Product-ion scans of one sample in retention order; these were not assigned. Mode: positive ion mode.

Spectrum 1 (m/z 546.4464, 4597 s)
|Product m/z|Abund [%]|
|:-:|:-:|
|156.117|12|
|433.085|4|
|447.259|100|
|448.222|5|
|486.391|6|
|487.352|5|
|488.419|4|
|489.341|3|
|510.428|4|
|528.365|30|
|529.461|47|
|530.313|4|

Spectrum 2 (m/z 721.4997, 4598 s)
|Product m/z|Abund [%]|
|:-:|:-:|
|183.979|100|
|185.093|21|
|336.157|8|
|483.372|12|
|493.468|9|
|575.522|10|
|580.710|6|
|597.468|8|
|623.590|7|
|635.535|6|
|661.480|33|
|663.517|11|
|685.987|6|
|703.659|50|

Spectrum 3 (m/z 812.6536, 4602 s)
|Product m/z|Abund [%]|
|:-:|:-:|
|184.009|100|
|185.011|9|
|627.531|7|
|671.557|10|
|753.762|6|
|754.693|7|
|794.696|19|
|795.628|7|

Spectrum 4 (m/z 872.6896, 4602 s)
|Product m/z|Abund [%]|
|:-:|:-:|
|183.996|23|
|185.044|6|
|210.079|8|
|549.520|4|
|551.469|33|
|573.468|12|
|575.563|43|
|577.516|12|
|599.486|50|
|601.581|7|
|627.565|5|
|837.828|8|
|854.719|10|
|855.777|100|

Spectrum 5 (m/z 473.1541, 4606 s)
|Product m/z|Abund [%]|
|:-:|:-:|
|103.075|6|
|116.967|23|
|195.034|100|
|237.081|28|
|361.153|13|
|417.217|14|

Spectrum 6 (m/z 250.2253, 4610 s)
|Product m/z|Abund [%]|
|:-:|:-:|
|138.101|100|
|140.097|25|
|153.087|28|
|178.068|53|
|179.106|32|
|190.191|38|
|191.157|4|
|192.137|5|
|193.122|51|
|208.026|7|
|232.131|21|
|233.110|14|

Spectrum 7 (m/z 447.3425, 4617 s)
|Product m/z|Abund [%]|
|:-:|:-:|
|85.043|19|
|141.053|66|
|148.994|5|
|289.010|100|
|307.104|33|

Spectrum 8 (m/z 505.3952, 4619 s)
|Product m/z|Abund [%]|
|:-:|:-:|
|183.058|7|
|239.283|5|
|307.313|6|
|335.221|7|
|417.224|6|
|442.388|7|
|445.364|17|
|446.366|9|
|447.212|19|
|469.696|8|
|470.462|9|
|487.360|100|
|488.331|41|
|489.196|10|

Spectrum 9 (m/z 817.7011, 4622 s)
|Product m/z|Abund [%]|
|:-:|:-:|
|183.985|100|
|184.961|11|
|185.991|5|
|799.702|21|
|800.562|7|

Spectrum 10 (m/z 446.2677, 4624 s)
|Product m/z|Abund [%]|
|:-:|:-:|
|100.136|13|
|139.111|6|
|156.075|5|
|237.088|6|
|290.157|10|
|342.126|5|
|386.272|12|
|388.091|10|
|404.427|5|
|411.390|12|
|428.291|44|
|429.245|43|
|430.139|100|
|430.996|4|

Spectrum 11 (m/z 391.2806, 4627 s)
|Product m/z|Abund [%]|
|:-:|:-:|
|71.055|16|
|113.083|32|
|148.946|95|
|166.965|22|
|260.989|20|
|279.100|100|
|373.278|13|
|374.274|8|

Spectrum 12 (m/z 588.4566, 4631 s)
|Product m/z|Abund [%]|
|:-:|:-:|
|142.131|24|
|156.196|7|
|382.095|10|
|433.365|11|
|445.069|9|
|470.572|7|
|494.381|16|
|514.560|9|
|528.557|29|
|530.253|21|
|544.669|8|
|553.113|12|
|570.508|100|
|571.662|30|

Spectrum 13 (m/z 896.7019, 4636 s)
|Product m/z|Abund [%]|
|:-:|:-:|
|183.970|42|
|311.267|5|
|549.436|6|
|551.526|100|
|575.498|30|
|577.631|12|
|597.526|8|
|599.535|26|
|601.677|4|
|623.576|36|
|625.503|7|
|861.630|9|
|878.884|6|
|879.752|97|

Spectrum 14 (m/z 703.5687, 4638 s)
|Product m/z|Abund [%]|
|:-:|:-:|
|183.983|100|
|340.263|4|
|364.249|11|
|365.232|8|
|685.500|22|
|686.461|5|

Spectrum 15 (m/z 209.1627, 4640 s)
|Product m/z|Abund [%]|
|:-:|:-:|
|96.134|5|
|112.085|6|
|113.108|6|
|134.971|8|
|137.113|7|
|149.040|21|
|150.066|6|
|151.104|10|
|152.098|100|
|165.135|5|
|167.151|9|
|181.092|7|
|191.040|61|
|192.072|28|

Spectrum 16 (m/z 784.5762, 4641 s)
|Product m/z|Abund [%]|
|:-:|:-:|
|184.001|100|
|185.006|6|
|511.536|3|
|601.614|8|
|643.631|11|
|724.789|4|
|725.555|30|
|726.486|10|
|766.561|16|
|767.652|5|

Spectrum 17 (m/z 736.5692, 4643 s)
|Product m/z|Abund [%]|
|:-:|:-:|
|184.072|100|
|185.076|25|
|186.076|11|

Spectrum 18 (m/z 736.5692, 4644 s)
|Product m/z|Abund [%]|
|:-:|:-:|
|184.033|100|
|185.057|31|
|186.013|7|
|547.622|3|
|595.593|5|
|663.572|7|
|701.640|7|
|718.644|13|
|719.580|10|

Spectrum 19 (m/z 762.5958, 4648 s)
|Product m/z|Abund [%]|
|:-:|:-:|
|184.014|100|
|185.010|11|
|186.050|5|
|607.466|8|
|621.538|9|
|663.406|80|
|744.729|7|
|745.650|4|

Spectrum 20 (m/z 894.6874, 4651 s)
|Product m/z|Abund [%]|
|:-:|:-:|
|183.955|81|
|549.438|49|
|573.507|10|
|575.556|33|
|597.564|22|
|599.605|14|
|621.581|22|
|623.533|10|
|709.714|10|
|711.741|12|
|809.724|13|
|835.688|37|
|876.707|22|
|877.703|100|

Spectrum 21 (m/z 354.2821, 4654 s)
|Product m/z|Abund [%]|
|:-:|:-:|
|103.070|100|
|175.065|69|
|336.349|7|
|337.234|32|

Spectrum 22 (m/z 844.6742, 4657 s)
|Product m/z|Abund [%]|
|:-:|:-:|
|183.967|100|
|184.931|15|
|548.434|4|
|827.790|11|
|828.872|7|

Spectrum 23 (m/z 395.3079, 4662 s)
|Product m/z|Abund [%]|
|:-:|:-:|
|171.150|6|
|303.360|5|
|321.375|6|
|323.267|7|
|335.227|22|
|336.145|8|
|337.309|8|
|339.224|6|
|352.262|11|
|353.127|8|
|359.268|7|
|360.292|5|
|377.244|100|
|378.374|27|

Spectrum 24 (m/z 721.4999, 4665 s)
|Product m/z|Abund [%]|
|:-:|:-:|
|184.005|100|
|185.088|20|
|313.341|10|
|551.566|9|
|577.613|6|
|579.724|6|
|597.614|25|
|645.656|9|
|661.470|27|
|663.570|6|
|665.749|8|
|685.656|9|
|703.464|68|
|704.340|17|

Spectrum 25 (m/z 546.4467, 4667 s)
|Product m/z|Abund [%]|
|:-:|:-:|
|155.989|5|
|195.073|4|
|335.353|5|
|446.412|5|
|447.364|100|
|453.279|4|
|471.183|4|
|472.290|4|
|486.391|8|
|487.334|7|
|488.172|7|
|502.455|6|
|528.321|46|
|529.356|80|

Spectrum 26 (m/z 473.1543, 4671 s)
|Product m/z|Abund [%]|
|:-:|:-:|
|103.075|11|
|116.967|21|
|167.152|3|
|195.035|100|
|237.081|39|
|305.092|3|
|361.153|18|
|417.217|22|

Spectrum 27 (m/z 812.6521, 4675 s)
|Product m/z|Abund [%]|
|:-:|:-:|
|184.014|100|
|185.035|12|
|627.522|8|
|671.515|8|
|728.671|3|
|753.613|15|
|754.558|8|
|794.614|22|
|795.533|4|

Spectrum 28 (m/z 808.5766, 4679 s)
|Product m/z|Abund [%]|
|:-:|:-:|
|184.022|100|
|185.065|6|
|537.585|3|
|625.578|4|
|667.619|11|
|684.671|9|
|748.650|3|
|749.684|46|
|750.594|72|
|765.776|3|
|790.528|11|
|791.690|6|

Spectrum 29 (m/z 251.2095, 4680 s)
|Product m/z|Abund [%]|
|:-:|:-:|
|123.093|16|
|124.044|19|
|138.062|13|
|139.082|28|
|153.058|14|
|154.055|100|
|179.094|32|
|180.084|14|
|191.195|36|
|193.136|24|
|194.059|41|
|207.956|14|
|233.180|50|
|234.209|34|

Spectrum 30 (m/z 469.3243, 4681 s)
|Product m/z|Abund [%]|
|:-:|:-:|
|213.088|9|
|313.296|6|
|329.283|37|
|339.234|7|
|355.133|7|
|369.958|7|
|372.172|7|
|409.294|36|
|410.223|13|
|411.324|29|
|427.153|10|
|433.466|10|
|451.343|100|
|452.365|52|

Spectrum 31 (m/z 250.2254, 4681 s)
|Product m/z|Abund [%]|
|:-:|:-:|
|138.103|100|
|140.161|22|
|153.113|21|
|178.168|57|
|179.151|26|
|190.110|31|
|192.108|4|
|193.129|49|
|208.030|6|
|232.231|16|
|233.235|13|

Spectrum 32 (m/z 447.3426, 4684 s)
|Product m/z|Abund [%]|
|:-:|:-:|
|85.038|17|
|99.064|18|
|141.028|70|
|148.954|6|
|288.247|7|
|289.104|100|
|307.113|34|
|429.333|3|

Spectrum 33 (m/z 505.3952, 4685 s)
|Product m/z|Abund [%]|
|:-:|:-:|
|411.362|10|
|415.463|10|
|417.270|18|
|427.349|9|
|429.496|13|
|430.376|9|
|445.248|25|
|447.094|35|
|448.305|16|
|469.505|18|
|477.346|9|
|487.404|100|
|488.444|78|
|496.904|11|

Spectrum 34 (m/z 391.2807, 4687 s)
|Product m/z|Abund [%]|
|:-:|:-:|
|71.062|11|
|113.064|34|
|148.956|90|
|166.983|19|
|261.014|18|
|279.070|100|
|373.227|14|
|374.267|4|

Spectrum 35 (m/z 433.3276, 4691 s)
|Product m/z|Abund [%]|
|:-:|:-:|
|98.984|100|
|149.022|28|
|208.952|23|
|210.948|27|
|212.945|4|
|320.916|6|
|322.913|4|
|433.331|4|

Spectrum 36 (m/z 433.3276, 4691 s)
|Product m/z|Abund [%]|
|:-:|:-:|
|85.114|36|
|99.065|30|
|127.064|65|
|141.108|72|
|149.107|16|
|275.028|100|
|289.076|99|
|293.152|27|
|307.114|26|
|318.916|18|
|320.866|97|
|322.915|61|
|415.269|51|
|416.236|28|

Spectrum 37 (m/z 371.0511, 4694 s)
|Product m/z|Abund [%]|
|:-:|:-:|
|129.028|13|
|147.066|10|
|195.005|25|
|241.142|13|
|259.138|35|
|294.960|7|
|311.016|14|
|313.137|5|
|328.929|69|
|335.306|5|
|352.244|13|
|353.173|51|
|354.331|15|
|355.061|100|

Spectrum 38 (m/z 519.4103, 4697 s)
|Product m/z|Abund [%]|
|:-:|:-:|
|281.093|9|
|303.257|9|
|385.237|14|
|395.230|9|
|420.426|10|
|443.393|26|
|459.367|22|
|461.369|11|
|474.294|11|
|477.225|10|
|491.580|9|
|501.496|100|
|502.411|47|
|510.909|11|

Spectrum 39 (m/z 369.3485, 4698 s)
|Product m/z|Abund [%]|
|:-:|:-:|
|135.077|43|
|147.036|41|
|161.077|66|
|175.222|37|
|203.234|52|
|215.156|38|
|233.206|72|
|243.144|84|
|257.177|47|
|259.268|58|
|273.214|39|
|287.313|44|
|351.183|100|
|352.268|52|

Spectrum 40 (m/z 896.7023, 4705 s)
|Product m/z|Abund [%]|
|:-:|:-:|
|184.041|49|
|293.165|6|
|311.269|8|
|549.548|12|
|551.467|100|
|575.509|33|
|577.609|13|
|597.537|12|
|599.596|21|
|601.639|7|
|623.544|31|
|811.678|5|
|878.769|11|
|879.718|97|

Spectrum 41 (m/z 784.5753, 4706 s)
|Product m/z|Abund [%]|
|:-:|:-:|
|183.987|100|
|184.998|4|
|483.459|4|
|511.430|5|
|579.624|4|
|601.615|5|
|643.687|7|
|708.376|4|
|724.721|5|
|725.511|50|
|726.626|24|
|749.621|4|
|766.731|12|
|767.628|3|

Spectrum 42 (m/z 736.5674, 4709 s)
|Product m/z|Abund [%]|
|:-:|:-:|
|184.072|100|
|185.076|25|
|186.076|11|

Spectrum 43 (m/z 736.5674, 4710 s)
|Product m/z|Abund [%]|
|:-:|:-:|
|183.963|100|
|184.950|35|
|185.975|13|
|547.504|3|
|552.551|4|
|595.569|4|
|663.464|6|
|718.545|16|
|719.610|6|

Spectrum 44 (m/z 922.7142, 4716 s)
|Product m/z|Abund [%]|
|:-:|:-:|
|311.270|8|
|313.307|6|
|575.529|21|
|576.594|9|
|577.504|100|
|601.559|18|
|603.562|8|
|623.521|22|
|625.449|11|
|649.621|28|
|837.697|17|
|887.843|5|
|904.927|16|
|905.762|85|

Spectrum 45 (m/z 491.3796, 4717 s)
|Product m/z|Abund [%]|
|:-:|:-:|
|259.327|6|
|293.295|13|
|297.215|5|
|328.096|6|
|333.265|6|
|363.311|9|
|392.251|8|
|417.367|5|
|431.233|19|
|433.288|12|
|473.392|100|
|474.420|20|
|475.468|6|
|483.038|9|

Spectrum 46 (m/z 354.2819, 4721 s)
|Product m/z|Abund [%]|
|:-:|:-:|
|103.015|100|
|175.038|64|
|336.168|6|
|337.192|30|

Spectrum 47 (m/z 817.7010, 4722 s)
|Product m/z|Abund [%]|
|:-:|:-:|
|183.967|100|
|184.946|15|
|759.566|4|
|799.671|28|
|800.648|5|

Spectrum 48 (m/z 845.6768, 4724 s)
|Product m/z|Abund [%]|
|:-:|:-:|
|184.043|100|
|184.970|13|
|185.941|3|
|600.625|3|
|704.728|4|
|827.768|14|
|828.777|6|

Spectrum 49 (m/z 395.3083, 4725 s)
|Product m/z|Abund [%]|
|:-:|:-:|
|151.083|10|
|225.082|5|
|307.151|7|
|319.389|8|
|333.384|8|
|335.186|22|
|336.411|6|
|337.171|9|
|353.801|6|
|359.228|19|
|360.164|6|
|367.370|5|
|377.227|100|
|378.282|37|

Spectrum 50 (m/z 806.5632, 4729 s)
|Product m/z|Abund [%]|
|:-:|:-:|
|184.012|67|
|390.310|4|
|623.515|5|
|665.664|7|
|682.668|28|
|683.729|7|
|746.396|5|
|747.518|32|
|748.565|100|
|788.770|11|
|789.890|4|

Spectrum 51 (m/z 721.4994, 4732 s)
|Product m/z|Abund [%]|
|:-:|:-:|
|184.040|100|
|185.013|8|
|465.465|6|
|483.487|8|
|523.481|7|
|537.635|7|
|580.581|14|
|591.480|9|
|597.567|5|
|661.476|9|
|663.620|12|
|665.526|6|
|703.589|35|
|704.547|7|

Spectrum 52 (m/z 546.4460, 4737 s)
|Product m/z|Abund [%]|
|:-:|:-:|
|156.066|6|
|373.331|7|
|411.241|8|
|429.320|6|
|446.346|9|
|447.435|84|
|458.470|8|
|470.322|11|
|487.421|15|
|488.381|27|
|510.341|7|
|528.361|52|
|529.469|100|
|537.319|6|

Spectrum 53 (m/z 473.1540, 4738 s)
|Product m/z|Abund [%]|
|:-:|:-:|
|103.075|15|
|116.967|15|
|167.153|5|
|195.035|100|
|237.081|42|
|305.093|4|
|361.154|13|
|417.216|26|

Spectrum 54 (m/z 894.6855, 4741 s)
|Product m/z|Abund [%]|
|:-:|:-:|
|183.985|100|
|549.508|76|
|575.560|23|
|597.379|35|
|621.397|27|
|623.552|22|
|709.716|15|
|711.568|18|
|809.581|23|
|834.744|24|
|835.657|94|
|836.677|18|
|876.481|28|
|877.779|83|

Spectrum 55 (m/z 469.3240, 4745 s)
|Product m/z|Abund [%]|
|:-:|:-:|
|311.240|6|
|329.146|24|
|330.156|17|
|339.219|6|
|349.319|11|
|381.235|9|
|409.253|35|
|410.331|11|
|411.244|39|
|412.147|7|
|435.362|6|
|450.734|9|
|451.414|100|
|452.410|48|

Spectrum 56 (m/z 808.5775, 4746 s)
|Product m/z|Abund [%]|
|:-:|:-:|
|183.971|65|
|392.249|4|
|625.603|8|
|667.572|6|
|684.681|7|
|748.479|4|
|749.525|64|
|750.496|100|
|751.354|5|
|790.079|5|
|790.745|9|
|791.681|4|

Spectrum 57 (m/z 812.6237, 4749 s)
|Product m/z|Abund [%]|
|:-:|:-:|
|184.033|100|
|185.040|9|
|627.675|4|
|629.585|3|
|671.582|10|
|753.556|18|
|754.648|21|
|794.603|23|
|795.683|6|

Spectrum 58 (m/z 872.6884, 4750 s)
|Product m/z|Abund [%]|
|:-:|:-:|
|184.008|44|
|184.990|10|
|287.196|4|
|551.595|34|
|573.511|12|
|575.501|36|
|577.662|10|
|599.483|53|
|601.674|9|
|627.526|5|
|687.737|4|
|837.678|9|
|854.756|12|
|855.700|100|

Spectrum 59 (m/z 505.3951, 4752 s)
|Product m/z|Abund [%]|
|:-:|:-:|
|267.280|8|
|322.255|10|
|332.220|10|
|342.987|9|
|416.799|8|
|429.271|11|
|445.453|18|
|447.239|34|
|459.437|8|
|463.171|11|
|469.447|10|
|487.381|100|
|488.408|51|
|489.234|11|

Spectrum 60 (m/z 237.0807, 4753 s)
|Product m/z|Abund [%]|
|:-:|:-:|
|116.967|100|
|117.970|43|
|134.978|5|
|178.122|10|
|187.848|3|
|195.035|33|
|196.038|77|

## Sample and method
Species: Mus musculus
Preparation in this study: Modified Folch chloroform-methanol-water extraction; lipid layer in methanol; nanoUPLC HSS T3 column, 90 min gradient; Velos Orbitrap, HCD and CID, positive mode.
Strain: C57BL/6J
Method: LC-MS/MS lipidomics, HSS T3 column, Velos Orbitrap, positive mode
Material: lung
Data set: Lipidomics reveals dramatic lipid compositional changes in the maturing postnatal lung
